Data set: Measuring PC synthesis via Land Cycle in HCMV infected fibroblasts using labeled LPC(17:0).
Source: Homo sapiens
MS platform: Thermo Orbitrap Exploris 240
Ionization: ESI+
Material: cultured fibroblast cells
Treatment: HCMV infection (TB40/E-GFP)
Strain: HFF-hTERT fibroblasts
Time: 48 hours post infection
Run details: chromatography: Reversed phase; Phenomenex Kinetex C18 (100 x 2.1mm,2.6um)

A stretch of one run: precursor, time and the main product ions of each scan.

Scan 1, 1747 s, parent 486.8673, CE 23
# Mass	I
53.0079	818
136.9704	828
161.1900	999
192.8934	963
246.3121	961
421.8431	860

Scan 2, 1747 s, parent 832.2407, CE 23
# Mass	I
107.9667	95
221.0852	136
225.0440	81
239.0950	158
281.0514	152
299.0611	358
355.0699	999
415.0353	80
429.0880	116
748.5791	87

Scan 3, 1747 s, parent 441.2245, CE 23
# Mass	I
65.0147	40
85.8716	45
174.9172	47
192.0591	42
305.3820	46
325.7690	44
441.2243	999

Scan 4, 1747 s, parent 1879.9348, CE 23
# Mass	I
172.3890	790
189.4125	809
235.1482	913
244.8085	856
322.0465	872
440.6165	805
704.2123	878
792.8852	999
824.6270	966
1018.3311	938

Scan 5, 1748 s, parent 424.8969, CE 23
# Mass	I
64.0647	532
202.0654	999
331.8263	597
338.9793	671
359.0396	635
383.9265	622

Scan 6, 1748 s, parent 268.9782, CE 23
# Mass	I
51.8771	845
86.3245	909
89.7986	972
128.7197	827
143.2573	844
170.5051	940
187.2506	920
240.4492	999
247.3410	804

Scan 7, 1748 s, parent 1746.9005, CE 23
# Mass	I
243.7564	999
275.5445	769
386.3996	826
443.5582	808
463.8643	812
1374.6002	889

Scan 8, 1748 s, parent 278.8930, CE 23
# Mass	I
53.8667	795
63.0607	803
70.2341	999
151.8259	888

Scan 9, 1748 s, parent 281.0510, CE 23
# Mass	I
124.9749	309
137.8554	297
148.1292	353
164.9595	390
246.2542	332
281.0511	999

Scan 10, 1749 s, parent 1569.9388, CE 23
# Mass	I
278.5954	813
624.7330	999

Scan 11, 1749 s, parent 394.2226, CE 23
# Mass	I
74.0876	557
79.0280	523
124.1520	539
160.1477	644
202.0657	999
276.7758	677
294.2487	594

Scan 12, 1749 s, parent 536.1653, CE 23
# Mass	I
102.0012	275
242.0009	312
248.8945	261
281.0511	238
284.7838	288
299.0614	999
455.5576	280
503.1077	802
503.4773	306

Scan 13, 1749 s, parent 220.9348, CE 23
# Mass	I
59.0663	165
90.9766	999
149.0413	164

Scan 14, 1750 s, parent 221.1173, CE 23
# Mass	I
56.9410	71
64.9182	62
90.9767	226
107.8503	70
114.8648	62
183.7877	61
221.1171	999

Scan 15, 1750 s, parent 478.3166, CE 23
# Mass	I
53.0352	807
80.0390	794
170.9336	908
189.9595	885
202.1236	761
266.9360	999

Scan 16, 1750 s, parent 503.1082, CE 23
# Mass	I
142.1859	240
149.0448	290
198.2456	253
281.0501	380
299.0620	999
359.0270	373
415.0368	794
437.0471	274
449.6869	263

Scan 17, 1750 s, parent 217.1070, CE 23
# Mass	I
53.0273	208
104.0031	202
127.9682	207
155.0699	315
217.1068	999

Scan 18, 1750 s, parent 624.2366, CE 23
# Mass	I
115.9143	814
239.0947	999
306.7628	848
373.1393	802
577.9445	874

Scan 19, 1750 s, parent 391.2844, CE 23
# Mass	I
107.9436	908
114.0801	833
147.0854	911
209.0246	999
217.9954	943
326.2289	800

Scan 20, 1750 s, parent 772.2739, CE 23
# Mass	I
86.1140	999
253.9443	911
489.0895	959
537.1998	898
565.7095	950
570.2047	974
686.5174	910

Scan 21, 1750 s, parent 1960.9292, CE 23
# Mass	I
214.0245	895
948.8835	999
1597.6560	966

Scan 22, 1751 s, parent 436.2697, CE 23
# Mass	I
53.9555	862
58.0112	944
79.1133	999
148.0065	876
246.0553	995

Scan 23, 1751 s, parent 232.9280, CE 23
# Mass	I
128.1483	855
176.0798	999

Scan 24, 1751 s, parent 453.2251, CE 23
# Mass	I
75.0065	278
108.8557	263
143.8171	354
243.0013	249
304.2022	270
317.7697	292
453.2244	999

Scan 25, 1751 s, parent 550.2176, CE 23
# Mass	I
110.0058	897
125.1551	838
275.7165	999
537.5803	841
541.2917	934

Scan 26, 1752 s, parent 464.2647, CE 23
# Mass	I
150.9934	985
207.9350	948
235.7732	999
295.2711	841

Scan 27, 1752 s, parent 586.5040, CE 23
# Mass	I
144.9446	928
176.8282	816
250.9679	830
561.8232	999

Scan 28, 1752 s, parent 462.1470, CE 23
# Mass	I
60.0528	847
192.9621	817
214.0483	943
227.8389	926
303.6853	924
393.8270	999

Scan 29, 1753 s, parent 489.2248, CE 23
# Mass	I
64.9146	85
76.8988	82
279.3138	70
489.2253	999

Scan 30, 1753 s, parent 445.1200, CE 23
# Mass	I
51.4723	520
52.4642	576
61.1382	534
117.5938	552
129.4068	638
137.6368	642
153.3839	524
167.3337	548
170.0446	587
359.0274	999

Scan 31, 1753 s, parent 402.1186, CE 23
# Mass	I
57.6164	559
61.3604	568
73.3746	560
105.2677	619
109.3614	579
170.7779	560
180.3970	626
204.0275	999
233.0488	633
367.6528	615

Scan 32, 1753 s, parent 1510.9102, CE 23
# Mass	I
268.1154	939
270.9858	815
603.1693	864
630.2948	864
639.0667	883
763.0740	951
847.4683	999
1132.2366	772
1297.5853	841
1317.9067	903

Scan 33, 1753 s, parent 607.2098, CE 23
# Mass	I
64.9773	999
143.0573	972
384.9890	933
506.0460	877

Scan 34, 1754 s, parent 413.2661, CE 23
# Mass	I
87.9478	119
89.0351	128
106.0763	139
174.7935	122
196.9096	126
237.7561	151
275.8705	130
413.2652	999

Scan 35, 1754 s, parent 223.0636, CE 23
# Mass	I
63.9666	180
63.9773	176
71.9980	170
223.0642	999

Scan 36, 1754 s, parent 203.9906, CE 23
# Mass	I
57.9908	159
82.0167	134
88.9783	199
203.9907	999

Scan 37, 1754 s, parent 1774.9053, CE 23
# Mass	I
169.7942	862
224.9014	967
274.4409	721
433.5248	844
583.5620	824
682.9754	835
819.6636	903
1178.0958	871
1605.5940	999

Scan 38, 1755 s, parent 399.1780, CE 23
# Mass	I
62.0544	23
102.0530	25
161.9130	30
197.0891	25
252.0459	25
297.3158	24
399.1777	999

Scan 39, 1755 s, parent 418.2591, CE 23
# Mass	I
109.0927	872
144.0160	999
237.2125	984
274.8047	966
350.8920	905

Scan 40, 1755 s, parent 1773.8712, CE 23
# Mass	I
199.0776	874
243.3477	693
247.8112	842
909.3510	999
1039.2357	900

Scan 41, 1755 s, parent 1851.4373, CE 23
# Mass	I
156.1475	692
255.1338	679
443.3973	777
754.1735	787
811.2178	716
1499.3595	999
1673.2654	927

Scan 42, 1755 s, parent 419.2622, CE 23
# Mass	I
54.7766	788
63.8666	867
65.9037	959
83.8091	821
90.2364	999
95.1214	969
103.4599	995
103.8036	941
110.6219	868

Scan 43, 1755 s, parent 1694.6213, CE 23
# Mass	I
167.4655	770
184.6805	729
224.0560	670
354.5753	685
372.9710	835
399.6779	789
1127.1523	999
1678.6460	806

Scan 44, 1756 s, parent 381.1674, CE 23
# Mass	I
142.1075	59
151.8507	62
165.9302	65
183.9769	75
193.8183	69
381.1673	999

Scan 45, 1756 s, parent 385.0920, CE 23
# Mass	I
105.0037	136
109.8916	150
149.8513	125
270.7200	129
287.7225	143
331.3004	130
385.0915	999

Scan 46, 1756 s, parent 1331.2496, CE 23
# Mass	I
163.7571	901
217.7032	869
365.4931	999
826.2070	961
848.7321	964
976.2021	901

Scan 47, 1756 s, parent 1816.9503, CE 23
# Mass	I
157.7128	749
379.0085	935
385.1480	801
689.6043	999
742.9827	897

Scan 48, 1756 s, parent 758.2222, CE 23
# Mass	I
221.0852	165
239.0954	184
281.0508	289
295.1030	104
299.0616	999
355.0702	304
359.0290	313
415.0370	310
429.0884	495
503.1072	414

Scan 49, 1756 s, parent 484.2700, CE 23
# Mass	I
157.0680	624
295.7553	782
457.3782	754
484.2732	999

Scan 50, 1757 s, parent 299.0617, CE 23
# Mass	I
169.0576	975
226.8049	999
232.2373	967
250.2394	935

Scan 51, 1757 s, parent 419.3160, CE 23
# Mass	I
86.0033	948
104.1426	877
224.9993	999
374.4445	873

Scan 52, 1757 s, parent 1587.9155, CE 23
# Mass	I
254.9997	776
307.9827	793
537.0811	832
1573.0472	999

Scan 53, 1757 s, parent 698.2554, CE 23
# Mass	I
118.9862	471
221.0849	713
223.9869	492
239.0957	697
295.1032	963
296.2329	419
302.2023	425
369.1215	999
609.0357	511
633.8459	450

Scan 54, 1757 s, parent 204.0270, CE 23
# Mass	I
56.0326	133
98.0444	147
104.1434	154
195.1446	167
204.0269	999

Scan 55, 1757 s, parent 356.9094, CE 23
# Mass	I
57.0600	594
84.9438	633
146.9489	589
174.1517	607
287.0063	999

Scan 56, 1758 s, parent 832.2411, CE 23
# Mass	I
221.0848	98
239.0950	165
281.0509	116
299.0615	360
355.0696	999
415.0338	96
429.0880	182
503.1059	104
694.8740	68
810.0417	73

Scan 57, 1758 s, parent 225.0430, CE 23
# Mass	I
50.9536	410
183.8712	414
216.2639	393
225.0425	999

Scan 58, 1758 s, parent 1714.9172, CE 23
# Mass	I
159.6149	495
163.5060	541
186.1256	524
202.0887	999
219.8088	553
285.2742	553
536.8071	636
553.8493	528
1174.7526	639
1553.4282	571

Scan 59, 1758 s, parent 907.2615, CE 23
# Mass	I
202.0887	999
228.1611	596
355.0660	624
394.3640	594
463.0448	605
703.3608	648

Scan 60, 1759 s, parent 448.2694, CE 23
# Mass	I
68.9159	842
182.9068	851
200.2409	859
436.0082	999

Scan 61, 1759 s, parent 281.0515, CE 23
# Mass	I
53.0056	645
60.9404	709
77.9505	648
281.0506	999

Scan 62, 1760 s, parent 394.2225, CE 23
# Mass	I
72.0917	768
102.9441	806
242.2006	903
263.2372	999
267.0387	828
383.8448	783

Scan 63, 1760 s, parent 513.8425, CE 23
# Mass	I
132.1233	999
179.1518	953
190.9298	857
304.7541	829
490.2749	884

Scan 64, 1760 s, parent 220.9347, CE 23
# Mass	I
50.9387	161
70.9177	143
90.9767	999

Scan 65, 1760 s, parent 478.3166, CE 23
# Mass	I
69.1762	816
78.2140	768
95.0221	789
127.5381	999
178.8685	832
202.6192	810
311.1643	854

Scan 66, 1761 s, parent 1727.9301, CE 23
# Mass	I
203.0859	999
221.9269	176
326.7073	184
415.7705	200
435.1212	192
716.1100	218
834.3394	191
1081.4287	217
1465.8660	231
1595.0427	206

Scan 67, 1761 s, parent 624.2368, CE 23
# Mass	I
87.8152	750
90.5914	999
97.3638	751
115.8102	972
127.8007	698
156.3768	786
198.2590	899
221.0854	824
228.0147	838
369.1220	845

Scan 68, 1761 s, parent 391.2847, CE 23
# Mass	I
52.8134	878
55.2139	887
85.1266	949
105.6374	999
111.1737	939
124.8558	844
183.5886	834
204.3097	917
351.6422	932
377.0201	973

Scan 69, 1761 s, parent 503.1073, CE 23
# Mass	I
98.1130	390
103.9640	412
121.9285	369
149.0448	500
167.8888	374
213.1786	371
281.0523	367
299.0617	999
415.0375	550

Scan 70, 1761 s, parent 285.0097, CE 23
# Mass	I
69.0706	999
70.8913	906
97.8601	864
115.0253	780
115.0310	828
161.1656	968
234.1889	950
253.9853	913

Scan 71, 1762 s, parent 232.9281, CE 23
# Mass	I
63.0709	594
69.9588	511
76.0974	499
81.9086	587
88.0850	528
133.1294	599
202.0654	999
203.0703	575
232.9293	715

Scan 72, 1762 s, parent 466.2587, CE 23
# Mass	I
104.8838	999
142.0546	855
154.9647	912
163.1321	992
169.1692	928
209.0106	866
231.2393	835
383.2888	992
457.9293	820

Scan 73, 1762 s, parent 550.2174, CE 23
# Mass	I
68.1169	941
68.1677	899
77.1320	903
93.4648	859
105.5595	857
107.9242	839
177.5055	979
243.1859	973
310.5788	907
420.8809	999

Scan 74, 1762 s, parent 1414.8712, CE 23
# Mass	I
287.2827	864
383.0381	890
421.4220	861
481.2202	961
526.2159	987
1099.3625	960
1403.3781	999

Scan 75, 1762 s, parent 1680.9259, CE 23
# Mass	I
159.6266	625
189.6436	999
212.9539	780
325.4069	721
462.6292	665
480.8029	687
525.9707	703
772.3198	688
1278.3501	838
1536.7026	825

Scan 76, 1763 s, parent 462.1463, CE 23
# Mass	I
60.9798	999
127.1564	874
144.0865	894
223.0450	918
262.3214	897

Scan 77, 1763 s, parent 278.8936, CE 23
# Mass	I
51.8228	758
54.5049	824
61.1145	826
109.5305	785
223.9757	879
239.6730	999

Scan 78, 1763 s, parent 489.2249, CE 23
# Mass	I
55.9742	82
61.0665	74
108.0667	93
400.9845	118
489.2246	999

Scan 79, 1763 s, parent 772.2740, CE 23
# Mass	I
80.9479	999
93.9674	594
107.9668	596
169.1819	673
341.1326	520
383.9142	631

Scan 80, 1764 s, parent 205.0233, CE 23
# Mass	I
88.9783	230
136.0731	95
205.0230	999

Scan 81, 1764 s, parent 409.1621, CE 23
# Mass	I
55.0120	294
65.9486	251
73.9740	237
79.0174	260
88.9784	334
376.2521	256
409.1621	999

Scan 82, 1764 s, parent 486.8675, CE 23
# Mass	I
66.0063	918
81.0848	999
185.0403	964
317.0640	916
483.3181	950

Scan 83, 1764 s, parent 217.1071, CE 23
# Mass	I
129.9267	276
155.0700	536
193.1268	242
217.1062	999

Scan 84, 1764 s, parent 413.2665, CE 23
# Mass	I
59.1528	215
62.6810	215
68.1288	205
100.2057	250
110.9347	261
126.2351	243
143.4730	206
149.2151	220
413.2664	999

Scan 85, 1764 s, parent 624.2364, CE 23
# Mass	I
146.1272	841
404.4112	778
430.0156	991
435.9026	838
441.0669	969
453.7223	842
457.4362	999
515.7826	973
560.7067	886
569.0251	927

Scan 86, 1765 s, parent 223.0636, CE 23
# Mass	I
92.0480	165
129.8307	170
147.1690	185
167.8863	169
223.0631	999

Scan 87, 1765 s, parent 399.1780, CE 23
# Mass	I
51.0609	27
51.9543	30
89.9284	27
181.1722	32
187.8540	32
237.9873	29
376.2527	30
399.1776	999

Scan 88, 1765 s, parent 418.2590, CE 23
# Mass	I
84.0183	644
143.0828	699
194.2100	609
202.0657	999
350.8927	861
396.9055	685

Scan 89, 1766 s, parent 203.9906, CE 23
# Mass	I
54.0570	121
59.0098	137
96.9303	125
148.0889	122
203.9910	999

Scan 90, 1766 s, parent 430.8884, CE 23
# Mass	I
118.0684	414
124.9272	437
202.0658	719
306.9814	603
359.0294	478
361.0265	999

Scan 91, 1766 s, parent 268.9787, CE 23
# Mass	I
51.2804	999
61.8408	980
116.2287	862
126.3816	758
145.4472	794
188.6476	768
225.1925	951

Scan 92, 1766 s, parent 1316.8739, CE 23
# Mass	I
152.1688	781
317.1343	856
426.3557	846
429.3598	988
787.5753	999
800.3561	876
1021.6965	947
1107.9479	987

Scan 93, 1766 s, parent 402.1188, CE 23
# Mass	I
63.9922	815
148.8608	787
164.1083	853
204.0264	999
240.9583	839
269.8266	902
334.9766	803
381.4098	737
382.3424	782
399.4870	917

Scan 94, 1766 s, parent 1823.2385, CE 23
# Mass	I
171.9900	774
303.5341	999
332.7678	808
354.5767	889
652.9085	916

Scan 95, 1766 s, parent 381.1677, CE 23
# Mass	I
103.0977	70
187.9724	75
243.0781	75
381.1674	999

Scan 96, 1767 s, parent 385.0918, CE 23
# Mass	I
94.3709	118
102.7586	96
107.4457	96
140.2343	113
145.0257	104
184.3632	102
236.5907	106
385.0917	999

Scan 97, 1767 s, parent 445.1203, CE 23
# Mass	I
79.1008	999
96.0122	800
166.8840	790
280.8474	839
359.0301	997
433.3279	945
439.4567	821

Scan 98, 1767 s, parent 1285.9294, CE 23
# Mass	I
185.0509	600
202.0887	999
450.4856	552
468.3285	537
516.4573	579
900.5737	706

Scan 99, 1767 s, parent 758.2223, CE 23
# Mass	I
221.0846	157
225.0430	115
239.0956	192
281.0509	298
299.0616	999
355.0705	457
359.0287	367
415.0366	408
429.0883	604
503.1080	495

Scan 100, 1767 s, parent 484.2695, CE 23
# Mass	I
51.7131	472
52.9954	500
63.9157	527
79.7875	533
82.2656	464
107.6327	529
484.2747	999

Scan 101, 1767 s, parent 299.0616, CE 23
# Mass	I
73.9177	820
74.0542	633
76.8955	604
104.9985	723
160.1094	772
225.1278	999
256.2536	753
299.0625	767

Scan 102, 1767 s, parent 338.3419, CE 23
# Mass	I
127.1138	370
213.1568	441
266.9074	377
301.0845	486
338.3425	999

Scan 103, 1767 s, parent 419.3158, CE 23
# Mass	I
75.0978	810
88.9782	999
145.1304	865
230.1414	836
244.7588	850
349.0758	827

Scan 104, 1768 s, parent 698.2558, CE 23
# Mass	I
91.8854	492
202.0887	911
235.8125	490
239.0954	563
295.1042	999
299.0626	523
369.1215	775
565.6061	584
578.7929	515
610.2413	567

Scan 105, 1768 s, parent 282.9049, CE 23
# Mass	I
66.0736	846
167.1162	948
230.7884	999

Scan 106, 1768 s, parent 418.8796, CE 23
# Mass	I
61.3033	708
103.9002	834
161.3000	898
162.5739	768
316.5292	775
406.2263	999
411.1869	751

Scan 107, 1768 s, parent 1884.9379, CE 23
# Mass	I
157.8911	779
162.1924	788
235.1169	870
276.4576	885
427.8479	827
436.4279	944
458.8888	926
460.6128	838
1768.2866	948
1850.7499	999

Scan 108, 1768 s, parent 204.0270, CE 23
# Mass	I
66.9275	131
204.0269	999

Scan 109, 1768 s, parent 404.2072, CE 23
# Mass	I
65.0615	944
97.8720	999
144.0459	979
151.0559	905
217.9285	879
399.2795	939

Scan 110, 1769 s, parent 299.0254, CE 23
# Mass	I
93.9950	920
247.9329	940
296.9498	999

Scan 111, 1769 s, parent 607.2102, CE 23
# Mass	I
84.8662	928
88.9781	978
91.9600	907
99.9010	962
100.1125	916
147.0689	934
173.8785	888
198.2496	937
245.2578	902
411.9099	999

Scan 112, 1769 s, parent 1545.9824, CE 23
# Mass	I
219.2839	999
220.7715	984
232.2211	851
330.9212	853
698.8477	981
1425.4041	979

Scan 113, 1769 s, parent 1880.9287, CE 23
# Mass	I
202.0660	413
202.0887	999
275.2177	515
290.5619	628
389.4132	587
455.2936	536

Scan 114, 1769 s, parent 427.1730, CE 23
# Mass	I
69.9345	193
102.0649	178
113.8442	160
135.9523	191
143.9228	206
227.0572	224
253.9598	208
427.1723	999

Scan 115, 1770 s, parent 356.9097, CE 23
# Mass	I
69.9486	531
91.0572	666
107.0600	601
109.8685	530
176.9770	622
186.1096	540
287.0065	999
307.7895	577

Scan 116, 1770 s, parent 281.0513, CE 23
# Mass	I
52.9402	411
59.8885	455
81.0729	485
111.0672	441
257.0880	477
259.0987	496
281.0512	999

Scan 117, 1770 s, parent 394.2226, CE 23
# Mass	I
80.9502	938
103.8842	916
118.8803	952
333.6841	999

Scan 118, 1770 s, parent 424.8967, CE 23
# Mass	I
59.9257	861
120.8588	783
140.0394	999
147.0762	815
156.9913	852
221.1943	853
307.1000	988
349.4185	888
